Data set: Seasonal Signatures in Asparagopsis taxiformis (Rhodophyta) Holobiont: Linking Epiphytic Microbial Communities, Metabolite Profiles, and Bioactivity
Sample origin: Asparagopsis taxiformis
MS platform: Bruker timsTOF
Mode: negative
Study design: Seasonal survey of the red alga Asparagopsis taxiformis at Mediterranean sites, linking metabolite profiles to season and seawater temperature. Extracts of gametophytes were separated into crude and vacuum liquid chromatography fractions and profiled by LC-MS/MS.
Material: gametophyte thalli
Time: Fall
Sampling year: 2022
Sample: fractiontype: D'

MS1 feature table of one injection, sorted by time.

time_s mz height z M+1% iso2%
14 196.9036 1.3e3 - - -
21 143.9160 1.8e3 - - -
28 240.9180 8.2e3 - - -
28 238.9203 8.2e3 - - -
28 258.9281 4.6e3 - - -
28 373.6074 4.5e3 - - -
28 377.6036 4.4e3 - - -
28 194.9292 3.5e3 - - -
28 216.9142 3.2e3 - - -
30 234.9073 8.1e3 - - -
30 182.9301 8.1e3 - - -
30 320.7398 8.0e3 - - -
30 458.7550 7.9e3 - - -
30 192.8961 7.5e3 - - -
30 178.9177 7.2e3 - - -
30 314.8338 7.1e3 - - -
30 176.9192 7.1e3 - - -
30 403.7827 6.9e3 - - -
30 397.7887 6.9e3 - - -
30 316.8320 6.8e3 - - -
30 375.6056 6.6e3 - - -
30 162.9618 6.5e3 - - -
30 124.9883 6.3e3 - - -
30 250.8853 6.0e3 - - -
30 338.8340 5.8e3 - - -
30 170.9934 5.6e3 - - -
30 160.9228 4.5e3 - - -
30 162.9206 4.5e3 - - -
30 348.8212 4.5e3 - - -
30 140.9829 4.5e3 - - -
32 348.7764 8.1e3 - - -
32 127.0038 7.2e3 - - -
32 396.7202 6.2e3 - - -
32 516.6789 5.5e3 - - -
32 218.9131 5.1e3 - - -
32 354.8464 4.8e3 - - -
32 327.9057 4.7e3 - - -
33 300.7922 6.4e3 - - -
35 258.8120 8.0e3 - - -
35 447.7726 7.1e3 - - -
35 189.0084 5.0e3 - - -
35 260.8099 4.6e3 - - -
35 445.7750 3.9e3 - - -
37 344.6749 4.6e3 - - -
37 220.9963 4.2e3 - - -
37 342.6759 3.9e3 - - -
37 186.9564 3.8e3 - - -
37 402.8175 3.4e3 - - -
37 111.0454 3.2e3 - - -
37 469.5800 2.6e3 - - -
37 359.0154 2.6e3 - - -
37 416.8335 2.5e3 - - -
37 340.6777 1.8e3 - - -
37 158.9974 1.5e3 - - -
39 132.9822 7.0e3 - - -
39 332.9816 6.2e3 - - -
39 337.7404 3.5e3 - - -
39 234.9764 1.9e3 - - -
39 515.5682 1.4e3 - - -
41 390.6635 7.9e3 - - -
41 160.9773 1.8e3 - - -
43 392.6611 7.9e3 - - -
43 440.6458 7.5e3 - - -
43 394.6572 2.6e3 - - -
43 388.6636 2.5e3 - - -
44 372.8238 7.7e3 - - -
44 215.8489 7.6e3 - - -
44 217.8470 4.9e3 - - -
44 213.8511 4.2e3 - - -
44 186.8996 1.8e3 - - -
47 263.8354 7.3e3 - - -
47 346.6724 2.5e3 - - -
47 418.7604 2.0e3 - - -
47 322.8168 1.8e3 - - -
48 274.8562 1.4e3 - - -
48 532.5894 1.3e3 - - -
50 420.7582 2.0e3 - - -
50 140.9334 1.6e3 - - -
50 350.7528 1.1e3 - - -
51 138.9364 2.3e3 - - -
51 150.9622 1.8e3 - - -
51 262.8796 1.7e3 - - -
51 476.6399 1.7e3 - - -
51 300.6840 1.6e3 - - -
51 534.5875 1.3e3 - - -
51 324.8135 1.2e3 - - -
53 440.6634 4.0e3 - - -
53 276.8546 2.2e3 - - -
53 259.1681 1.6e3 - - -
53 516.6796 1.4e3 - - -
53 259.1475 1.4e3 - - -
53 416.6811 1.2e3 - - -
54 146.9493 4.7e3 - - -
54 160.9218 2.3e3 - - -
54 326.7257 2.0e3 - - -
54 259.3303 1.7e3 - - -
54 259.4328 1.4e3 - - -
55 438.6650 3.2e3 - - -
55 252.7520 1.9e3 - - -
55 259.2300 1.8e3 - - -
